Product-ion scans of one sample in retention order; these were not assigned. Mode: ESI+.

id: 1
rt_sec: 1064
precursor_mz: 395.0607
mass: [77.964, 149.020, 166.988, 179.188, 252.812, 269.147, 311.376, 317.684, 329.240, 335.246, 337.133, 362.342, 386.846, 392.271, 393.127, 393.209, 393.295, 395.064]
int: [7, 5, 5, 5, 5, 5, 5, 8, 10, 5, 6, 6, 8, 8, 5, 100, 71, 13]

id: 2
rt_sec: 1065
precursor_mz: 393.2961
mass: [140.982, 141.896, 149.023, 150.022, 196.017, 226.937, 238.812, 253.090, 266.703, 291.064, 292.693, 293.129, 319.296, 325.274, 337.980, 390.298, 391.236, 393.295]
int: [10, 10, 16, 8, 8, 9, 11, 11, 8, 9, 9, 9, 11, 9, 10, 9, 11, 100]

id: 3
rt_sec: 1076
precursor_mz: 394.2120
mass: [107.088, 137.131, 154.040, 189.159, 243.070, 261.224, 318.182, 325.125, 357.315, 360.365, 363.230, 376.219, 377.355, 392.193, 394.211]
int: [24, 22, 20, 19, 22, 19, 22, 19, 21, 26, 28, 28, 20, 25, 100]

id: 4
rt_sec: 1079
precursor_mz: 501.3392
mass: [158.964, 173.084, 184.896, 200.888, 211.119, 224.060, 226.949, 292.182, 404.866, 425.367, 430.349, 433.393, 455.338, 465.300, 486.386, 498.372, 499.372, 501.340]
int: [9, 10, 17, 8, 8, 9, 23, 10, 8, 8, 8, 8, 12, 10, 8, 8, 10, 100]

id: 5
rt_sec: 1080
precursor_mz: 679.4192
mass: [158.962, 200.950, 217.104, 285.223, 309.276, 311.299, 339.182, 399.315, 416.319, 496.277, 619.588, 659.648, 675.646, 676.094, 676.641, 677.444, 677.641, 679.420]
int: [12, 13, 12, 12, 14, 12, 12, 15, 14, 12, 13, 15, 16, 15, 15, 28, 13, 100]

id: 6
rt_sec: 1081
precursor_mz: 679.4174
mass: [149.146, 185.148, 195.210, 226.948, 355.261, 362.917, 373.196, 469.054, 511.339, 525.368, 577.380, 599.753, 615.812, 676.356, 677.405, 677.443, 677.639, 679.418]
int: [5, 3, 4, 9, 3, 4, 4, 4, 3, 3, 4, 4, 4, 3, 8, 12, 6, 100]

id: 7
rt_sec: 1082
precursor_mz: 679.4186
mass: [135.002, 135.032, 142.938, 150.117, 226.173, 255.229, 321.123, 336.913, 359.819, 382.855, 383.229, 439.146, 567.010, 659.359, 663.462, 675.721, 677.433, 679.415]
int: [9, 5, 6, 6, 6, 5, 5, 5, 6, 6, 5, 5, 5, 5, 5, 9, 8, 100]

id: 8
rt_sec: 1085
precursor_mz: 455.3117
mass: [99.067, 190.117, 209.872, 351.159, 364.992, 402.400, 411.320, 417.300, 422.181, 435.349, 438.417, 444.427, 450.861, 452.248, 452.355, 452.811, 453.421, 455.307]
int: [11, 11, 10, 10, 11, 12, 10, 11, 12, 17, 10, 13, 10, 12, 19, 11, 13, 100]

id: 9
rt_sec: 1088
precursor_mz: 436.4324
mass: [99.063, 131.017, 174.104, 236.877, 283.279, 285.279, 301.288, 302.299, 310.726, 315.295, 319.300, 332.659, 339.342, 357.353, 358.355, 359.353, 413.415, 436.431]
int: [11, 5, 6, 5, 7, 5, 22, 11, 6, 8, 8, 5, 25, 100, 24, 8, 6, 16]

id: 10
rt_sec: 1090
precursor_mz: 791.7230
mass: [104.979, 130.162, 158.959, 158.979, 217.094, 265.966, 300.950, 320.866, 324.327, 362.929, 371.155, 515.322, 586.092, 655.510, 672.842, 715.080, 754.007, 791.722]
int: [7, 6, 13, 9, 7, 6, 6, 6, 8, 5, 6, 5, 6, 8, 6, 7, 6, 100]

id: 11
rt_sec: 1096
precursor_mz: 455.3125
mass: [132.106, 134.104, 155.094, 184.889, 281.131, 281.912, 313.093, 342.203, 350.403, 357.351, 358.327, 389.132, 421.334, 423.257, 439.414, 452.248, 452.301, 455.311]
int: [6, 6, 7, 6, 6, 6, 5, 5, 8, 6, 6, 7, 7, 7, 10, 5, 6, 100]

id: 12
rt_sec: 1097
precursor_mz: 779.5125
mass: [98.901, 146.985, 147.121, 174.935, 195.044, 362.938, 374.267, 383.951, 450.312, 479.795, 591.496, 597.486, 761.689, 775.537, 775.723, 776.173, 777.518, 779.517]
int: [7, 7, 9, 7, 7, 7, 7, 9, 7, 7, 7, 8, 7, 7, 10, 8, 9, 100]

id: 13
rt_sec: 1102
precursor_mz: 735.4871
mass: [95.087, 147.085, 200.961, 226.948, 236.153, 414.421, 430.906, 455.311, 474.366, 528.820, 579.352, 617.584, 629.022, 685.244, 689.482, 731.715, 732.510, 735.485]
int: [8, 8, 7, 12, 7, 7, 11, 10, 16, 8, 8, 8, 8, 9, 8, 11, 8, 100]

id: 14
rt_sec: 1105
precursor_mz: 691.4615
mass: [109.103, 201.964, 226.947, 253.872, 489.411, 522.508, 556.468, 556.853, 557.144, 577.801, 641.926, 645.449, 672.634, 674.589, 674.636, 689.507, 689.545, 691.465]
int: [10, 8, 20, 8, 8, 8, 8, 8, 8, 8, 8, 11, 12, 9, 10, 15, 16, 100]

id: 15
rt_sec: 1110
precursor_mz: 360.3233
mass: [64.025, 132.976, 134.103, 158.963, 169.082, 170.176, 226.950, 227.021, 228.896, 232.262, 251.061, 294.927, 303.128, 360.320]
int: [8, 6, 8, 11, 7, 6, 8, 6, 7, 7, 6, 8, 7, 100]

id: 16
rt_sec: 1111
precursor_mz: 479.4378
mass: [125.100, 217.100, 225.137, 321.321, 322.334, 343.771, 345.249, 365.310, 421.361, 422.374, 423.381, 433.271, 441.278, 461.422, 462.426, 464.346, 477.413, 479.433]
int: [14, 12, 12, 16, 10, 7, 9, 7, 22, 24, 8, 7, 8, 26, 26, 7, 16, 100]

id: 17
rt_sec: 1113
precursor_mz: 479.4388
mass: [63.923, 173.076, 173.134, 207.030, 217.114, 225.138, 254.054, 321.295, 321.323, 421.367, 423.377, 441.296, 461.430, 462.430, 463.427, 469.854, 477.435, 479.440]
int: [9, 10, 8, 9, 9, 15, 8, 9, 19, 45, 14, 16, 58, 41, 20, 8, 10, 100]

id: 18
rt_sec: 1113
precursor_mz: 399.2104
mass: [137.082, 139.107, 150.086, 197.970, 198.867, 212.115, 223.913, 252.303, 303.750, 329.213, 338.340, 339.342, 360.324, 381.296, 382.256, 393.478, 397.321, 399.208]
int: [4, 5, 5, 6, 4, 5, 5, 5, 4, 5, 23, 8, 9, 4, 5, 5, 8, 100]

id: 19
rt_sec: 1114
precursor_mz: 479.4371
mass: [147.984, 225.144, 321.322, 322.323, 336.844, 337.260, 394.258, 396.255, 398.444, 421.353, 436.265, 441.298, 461.428, 462.425, 477.351, 477.387, 477.419, 479.434]
int: [7, 9, 14, 16, 7, 7, 8, 8, 9, 21, 7, 10, 40, 9, 12, 7, 9, 100]

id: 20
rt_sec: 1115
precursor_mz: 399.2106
mass: [97.066, 156.135, 177.174, 211.182, 226.213, 226.948, 232.775, 261.228, 269.009, 280.292, 303.299, 338.337, 339.336, 360.282, 360.329, 361.329, 397.305, 399.209]
int: [8, 6, 8, 8, 6, 7, 9, 7, 7, 6, 8, 49, 17, 7, 12, 6, 9, 100]

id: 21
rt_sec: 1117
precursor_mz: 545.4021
mass: [147.101, 173.073, 209.081, 209.151, 212.100, 218.105, 227.210, 236.994, 268.840, 315.279, 363.270, 374.158, 487.413, 489.432, 511.344, 531.474, 543.008, 545.401]
int: [9, 10, 10, 8, 9, 10, 9, 10, 9, 10, 8, 9, 9, 9, 8, 8, 10, 100]

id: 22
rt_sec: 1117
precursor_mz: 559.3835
mass: [122.964, 147.810, 158.959, 170.016, 177.110, 255.840, 309.139, 311.256, 345.908, 360.312, 406.124, 407.195, 442.367, 513.378, 514.386, 532.922, 557.416, 559.376]
int: [6, 5, 10, 6, 6, 5, 6, 5, 5, 6, 6, 6, 6, 7, 6, 7, 8, 100]

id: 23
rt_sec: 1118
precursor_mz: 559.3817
mass: [82.085, 217.104, 223.091, 261.135, 269.176, 271.014, 281.170, 306.206, 400.361, 409.262, 461.106, 496.968, 511.222, 513.375, 527.999, 556.575, 557.415, 559.375]
int: [4, 5, 4, 5, 4, 5, 4, 4, 4, 4, 4, 4, 4, 6, 4, 4, 5, 100]

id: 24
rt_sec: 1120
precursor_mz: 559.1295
mass: [208.168, 218.099, 218.919, 223.123, 247.056, 346.296, 379.412, 409.105, 415.742, 417.424, 468.283, 540.460, 546.543, 557.034, 557.096, 557.434, 557.472, 559.130]
int: [2, 2, 2, 3, 3, 3, 2, 2, 2, 2, 2, 3, 2, 2, 4, 6, 3, 100]

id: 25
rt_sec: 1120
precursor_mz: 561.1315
mass: [120.911, 158.962, 188.987, 209.108, 226.947, 250.100, 289.311, 314.961, 330.839, 382.870, 403.956, 405.137, 558.466, 559.009, 559.130, 559.379, 559.506, 561.125]
int: [3, 6, 4, 3, 5, 3, 4, 4, 4, 3, 4, 3, 6, 3, 100, 62, 7, 45]

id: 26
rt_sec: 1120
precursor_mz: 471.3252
mass: [129.982, 191.025, 210.125, 265.957, 303.149, 316.149, 320.085, 407.313, 423.345, 429.336, 431.293, 444.668, 454.797, 468.796, 469.288, 469.335, 469.429, 471.328]
int: [8, 10, 8, 12, 10, 8, 10, 10, 8, 8, 10, 9, 8, 11, 16, 14, 9, 100]

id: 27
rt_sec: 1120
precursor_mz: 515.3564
mass: [220.058, 226.947, 311.937, 316.043, 360.333, 380.669, 415.304, 423.357, 471.795, 475.146, 475.416, 496.383, 499.491, 511.813, 512.443, 513.385, 513.444, 515.354]
int: [9, 11, 9, 9, 11, 9, 13, 9, 9, 9, 12, 9, 11, 11, 12, 13, 14, 100]

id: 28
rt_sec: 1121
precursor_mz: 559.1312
mass: [98.107, 223.095, 226.050, 226.946, 250.995, 265.963, 266.028, 441.317, 458.528, 459.082, 465.244, 489.264, 504.209, 554.553, 555.866, 557.441, 557.500, 559.130]
int: [2, 2, 2, 2, 2, 2, 2, 2, 2, 2, 2, 2, 2, 2, 2, 3, 2, 100]

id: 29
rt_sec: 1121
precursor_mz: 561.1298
mass: [173.080, 226.950, 294.169, 360.329, 368.344, 388.432, 428.962, 479.239, 524.967, 546.400, 559.130, 559.377, 559.509, 561.126]
int: [2, 5, 3, 3, 2, 2, 2, 2, 2, 3, 100, 27, 4, 48]

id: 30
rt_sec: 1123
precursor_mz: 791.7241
mass: [181.037, 226.948, 265.960, 323.922, 329.133, 360.318, 379.315, 450.281, 452.318, 455.312, 456.313, 541.423, 544.504, 586.372, 628.443, 692.269, 789.716, 791.723]
int: [2, 3, 3, 2, 3, 3, 3, 3, 3, 33, 12, 4, 2, 2, 2, 2, 7, 100]

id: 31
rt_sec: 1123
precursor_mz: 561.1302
mass: [130.922, 158.961, 165.131, 184.900, 187.930, 226.950, 255.283, 368.696, 385.883, 418.308, 445.832, 485.868, 513.372, 558.594, 559.130, 559.380, 559.526, 561.129]
int: [4, 4, 5, 4, 4, 9, 4, 5, 4, 4, 4, 4, 4, 6, 100, 42, 6, 47]

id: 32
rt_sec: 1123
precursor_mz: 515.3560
mass: [128.968, 148.064, 161.044, 217.101, 220.055, 226.951, 245.951, 251.106, 281.975, 395.225, 434.977, 451.318, 455.311, 471.777, 491.535, 512.438, 513.402, 515.353]
int: [5, 4, 4, 6, 4, 7, 4, 4, 5, 5, 4, 5, 4, 5, 4, 4, 6, 100]

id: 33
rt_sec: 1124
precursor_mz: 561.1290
mass: [84.932, 119.080, 173.079, 216.924, 239.151, 240.100, 283.237, 310.296, 341.691, 346.947, 453.977, 505.123, 540.477, 558.366, 559.131, 559.380, 559.518, 561.128]
int: [9, 7, 7, 8, 6, 6, 6, 6, 9, 6, 7, 7, 8, 8, 60, 100, 28, 28]

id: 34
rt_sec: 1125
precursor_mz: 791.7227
mass: [226.950, 358.187, 360.324, 371.311, 385.360, 408.225, 408.304, 416.364, 430.894, 435.338, 455.314, 456.318, 540.446, 642.461, 747.284, 787.705, 789.700, 791.722]
int: [5, 2, 3, 2, 2, 2, 4, 2, 2, 2, 16, 6, 2, 2, 2, 2, 5, 100]

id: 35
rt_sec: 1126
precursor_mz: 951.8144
mass: [179.135, 206.157, 226.951, 321.323, 345.257, 362.914, 371.173, 408.990, 461.422, 498.905, 507.307, 549.210, 623.111, 682.813, 798.712, 825.562, 949.833, 951.811]
int: [10, 10, 38, 19, 12, 10, 13, 10, 13, 10, 11, 11, 10, 13, 10, 10, 16, 100]

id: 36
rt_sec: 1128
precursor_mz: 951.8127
mass: [145.136, 156.951, 172.046, 226.948, 236.171, 265.959, 302.838, 336.919, 362.312, 362.924, 408.309, 430.917, 438.954, 539.407, 566.890, 594.851, 949.777, 951.809]
int: [10, 13, 10, 29, 10, 9, 9, 10, 10, 12, 14, 24, 12, 12, 33, 9, 10, 100]

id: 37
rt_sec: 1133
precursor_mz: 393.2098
mass: [107.982, 114.148, 212.125, 225.065, 226.950, 253.814, 316.034, 318.114, 346.265, 346.683, 346.895, 353.970, 355.019, 377.327, 391.129, 391.243, 391.320, 393.210]
int: [4, 3, 3, 4, 5, 3, 3, 3, 3, 3, 3, 3, 4, 4, 3, 4, 3, 100]

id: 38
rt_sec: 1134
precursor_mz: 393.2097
mass: [101.959, 135.980, 158.966, 226.945, 243.185, 268.085, 278.133, 299.069, 313.165, 327.188, 344.096, 350.191, 354.091, 355.380, 358.396, 365.982, 391.375, 393.211]
int: [3, 4, 4, 4, 3, 4, 3, 6, 4, 4, 4, 4, 4, 3, 4, 5, 4, 100]

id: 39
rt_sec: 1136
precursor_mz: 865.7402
mass: [173.147, 179.005, 226.952, 229.998, 252.879, 435.352, 453.324, 454.346, 461.430, 494.373, 498.884, 613.451, 614.464, 726.110, 847.739, 863.695, 863.766, 865.744]
int: [12, 21, 14, 10, 10, 10, 19, 17, 14, 11, 11, 13, 10, 11, 14, 21, 29, 100]

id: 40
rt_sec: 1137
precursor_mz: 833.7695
mass: [125.106, 163.037, 173.078, 226.949, 362.922, 421.357, 422.356, 461.424, 566.887, 579.458, 634.876, 702.861, 727.685, 777.701, 778.701, 779.677, 831.504, 833.766]
int: [8, 8, 20, 18, 10, 12, 8, 16, 11, 14, 9, 13, 9, 17, 10, 8, 8, 100]

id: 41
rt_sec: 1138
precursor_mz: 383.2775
mass: [96.986, 175.894, 184.883, 198.998, 212.164, 226.954, 257.222, 269.185, 305.311, 313.123, 318.282, 336.079, 345.263, 348.339, 366.248, 380.400, 381.309, 383.276]
int: [9, 6, 7, 7, 7, 8, 7, 8, 7, 7, 9, 8, 7, 7, 7, 7, 6, 100]

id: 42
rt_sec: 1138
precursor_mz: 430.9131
mass: [62.928, 79.927, 109.103, 158.963, 167.031, 177.943, 216.998, 226.951, 294.937, 318.869, 324.908, 334.309, 349.318, 356.294, 419.399, 427.286, 428.301, 429.321]
int: [8, 9, 10, 31, 8, 9, 8, 100, 8, 9, 10, 11, 10, 9, 13, 11, 21, 12]

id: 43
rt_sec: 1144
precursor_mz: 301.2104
mass: [133.087, 138.098, 177.117, 184.884, 193.006, 229.216, 233.248, 241.119, 249.011, 252.082, 258.253, 272.716, 273.130, 273.762, 278.980, 283.175, 299.286, 301.211]
int: [3, 2, 2, 3, 2, 2, 2, 3, 2, 2, 2, 2, 2, 2, 3, 2, 3, 100]

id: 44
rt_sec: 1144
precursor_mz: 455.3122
mass: [78.084, 141.124, 177.000, 212.125, 226.944, 252.883, 268.013, 304.372, 305.171, 324.113, 357.198, 360.330, 371.152, 413.248, 445.792, 452.782, 453.235, 455.314]
int: [6, 6, 7, 7, 6, 6, 6, 7, 6, 6, 6, 6, 6, 7, 6, 6, 7, 100]

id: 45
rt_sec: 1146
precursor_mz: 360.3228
mass: [133.839, 140.088, 156.971, 158.962, 185.068, 226.946, 241.923, 253.085, 294.877, 301.221, 302.216, 330.881, 340.361, 341.224, 358.145, 358.317, 358.357, 360.324]
int: [4, 6, 5, 11, 5, 12, 5, 5, 5, 5, 6, 4, 5, 6, 3, 6, 6, 100]

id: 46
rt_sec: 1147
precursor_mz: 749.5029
mass: [107.968, 136.003, 173.074, 178.122, 208.155, 226.954, 227.977, 265.121, 301.162, 343.302, 399.380, 426.244, 430.919, 490.347, 727.670, 747.436, 747.721, 749.496]
int: [12, 13, 12, 12, 12, 17, 14, 12, 13, 11, 13, 12, 11, 11, 12, 14, 12, 100]

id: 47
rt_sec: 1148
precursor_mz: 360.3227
mass: [70.050, 90.973, 129.986, 143.118, 158.965, 159.086, 200.226, 224.884, 226.954, 227.974, 238.245, 257.283, 284.066, 301.138, 307.084, 319.096, 324.351, 360.324]
int: [2, 2, 2, 2, 6, 2, 2, 2, 11, 2, 2, 2, 2, 3, 2, 2, 2, 100]

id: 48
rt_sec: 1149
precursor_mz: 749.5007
mass: [98.070, 158.860, 221.183, 226.952, 227.949, 265.115, 301.211, 371.169, 548.346, 573.493, 592.900, 614.593, 725.110, 745.562, 745.634, 746.565, 747.615, 749.500]
int: [13, 13, 11, 18, 10, 11, 10, 10, 12, 11, 12, 11, 10, 12, 12, 13, 12, 100]

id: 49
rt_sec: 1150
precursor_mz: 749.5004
mass: [173.078, 217.103, 221.171, 226.951, 265.965, 270.983, 304.970, 338.338, 387.114, 410.974, 415.191, 478.010, 745.615, 745.668, 746.690, 747.554, 747.689, 749.504]
int: [6, 5, 6, 9, 7, 7, 5, 5, 5, 4, 6, 5, 8, 8, 6, 8, 10, 100]

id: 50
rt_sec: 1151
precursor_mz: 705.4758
mass: [158.964, 226.951, 265.950, 362.925, 362.965, 363.921, 367.164, 430.915, 498.902, 500.990, 519.535, 566.892, 639.498, 685.653, 701.645, 702.390, 703.597, 705.477]
int: [9, 35, 6, 17, 5, 6, 5, 15, 7, 5, 5, 8, 5, 8, 5, 5, 9, 100]

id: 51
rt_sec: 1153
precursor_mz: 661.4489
mass: [90.977, 217.101, 218.099, 296.156, 327.226, 354.331, 356.346, 408.310, 505.455, 586.257, 620.005, 644.591, 645.608, 657.766, 657.897, 658.619, 659.446, 661.450]
int: [12, 10, 11, 10, 11, 27, 15, 12, 15, 10, 11, 17, 22, 11, 11, 17, 12, 100]

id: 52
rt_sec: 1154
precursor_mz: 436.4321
mass: [97.049, 114.039, 158.997, 165.064, 198.043, 301.212, 301.291, 319.299, 339.344, 340.341, 357.353, 358.354, 359.355, 395.412, 412.179, 413.412, 421.355, 436.434]
int: [11, 8, 7, 7, 7, 10, 21, 7, 21, 9, 100, 21, 7, 15, 8, 12, 9, 15]

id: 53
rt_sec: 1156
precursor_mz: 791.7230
mass: [226.950, 337.133, 377.305, 379.310, 381.286, 447.891, 455.323, 541.426, 566.913, 634.591, 654.733, 678.001, 787.723, 789.138, 789.577, 789.705, 789.718, 791.724]
int: [3, 2, 2, 3, 2, 1, 1, 3, 2, 2, 2, 1, 2, 1, 1, 3, 4, 100]

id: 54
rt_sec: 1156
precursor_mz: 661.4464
mass: [213.068, 252.881, 311.307, 354.335, 355.335, 385.235, 393.266, 500.468, 505.451, 506.468, 509.817, 524.203, 582.419, 599.395, 641.569, 644.576, 658.570, 661.451]
int: [6, 6, 6, 28, 8, 6, 6, 8, 8, 6, 5, 6, 5, 6, 8, 7, 5, 100]

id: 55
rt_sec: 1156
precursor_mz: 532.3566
mass: [173.073, 188.102, 217.102, 226.953, 364.274, 395.340, 430.924, 463.200, 475.403, 512.441, 513.435, 529.122, 529.377, 529.635, 530.373, 530.451, 530.666, 532.354]
int: [21, 10, 13, 16, 12, 10, 10, 18, 10, 44, 18, 10, 32, 11, 34, 32, 9, 100]

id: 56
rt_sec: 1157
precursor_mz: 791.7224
mass: [158.967, 173.085, 226.950, 248.076, 301.212, 303.147, 369.195, 379.311, 428.370, 433.390, 511.468, 541.437, 542.416, 787.614, 788.645, 789.706, 790.002, 791.726]
int: [3, 3, 3, 2, 2, 2, 2, 3, 2, 2, 2, 3, 2, 2, 3, 4, 2, 100]

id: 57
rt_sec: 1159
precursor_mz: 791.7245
mass: [119.037, 127.146, 135.025, 189.051, 211.068, 216.952, 252.867, 379.311, 380.275, 439.143, 470.213, 515.896, 669.323, 751.847, 787.727, 788.623, 789.708, 791.723]
int: [2, 2, 2, 2, 3, 2, 2, 4, 2, 2, 2, 2, 2, 2, 3, 2, 3, 100]

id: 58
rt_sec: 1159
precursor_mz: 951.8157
mass: [218.194, 226.957, 268.998, 319.305, 325.002, 325.282, 327.234, 339.161, 377.192, 446.069, 455.295, 461.433, 535.358, 629.138, 845.702, 896.752, 949.732, 951.821]
int: [9, 14, 8, 9, 9, 8, 18, 8, 8, 9, 9, 10, 8, 9, 11, 15, 11, 100]

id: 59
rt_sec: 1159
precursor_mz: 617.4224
mass: [137.110, 173.076, 217.105, 261.310, 263.247, 264.256, 328.976, 364.145, 445.788, 478.301, 524.846, 553.441, 597.503, 614.563, 615.312, 615.461, 615.568, 617.421]
int: [5, 7, 10, 5, 10, 5, 5, 5, 5, 10, 5, 5, 5, 7, 5, 5, 8, 100]

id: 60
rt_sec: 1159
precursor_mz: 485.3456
mass: [192.073, 197.974, 226.830, 260.163, 349.180, 375.327, 385.227, 386.240, 406.347, 421.278, 441.295, 442.298, 465.422, 482.799, 483.270, 483.311, 483.374, 485.349]
int: [11, 10, 11, 11, 12, 11, 14, 10, 10, 13, 31, 12, 11, 10, 11, 12, 32, 100]

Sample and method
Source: Peltigera hymenina (lichen)
Acquired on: maXis
Study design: Surface scrapes from 110 spots of a single Peltigera lichen piece were extracted and analysed by LC-MS/MS to map small molecules and assign them to the microbial producers. The runs are spatial samples of one specimen, with no treatment groups.
Method: UHPLC C18, Maxis Q-TOF, positive ESI
Material: lichen surface scrape
Extract: 50:50 acetonitrile/water
Title: Peltigera sp Lichen Average Surface Scrape
MassIVE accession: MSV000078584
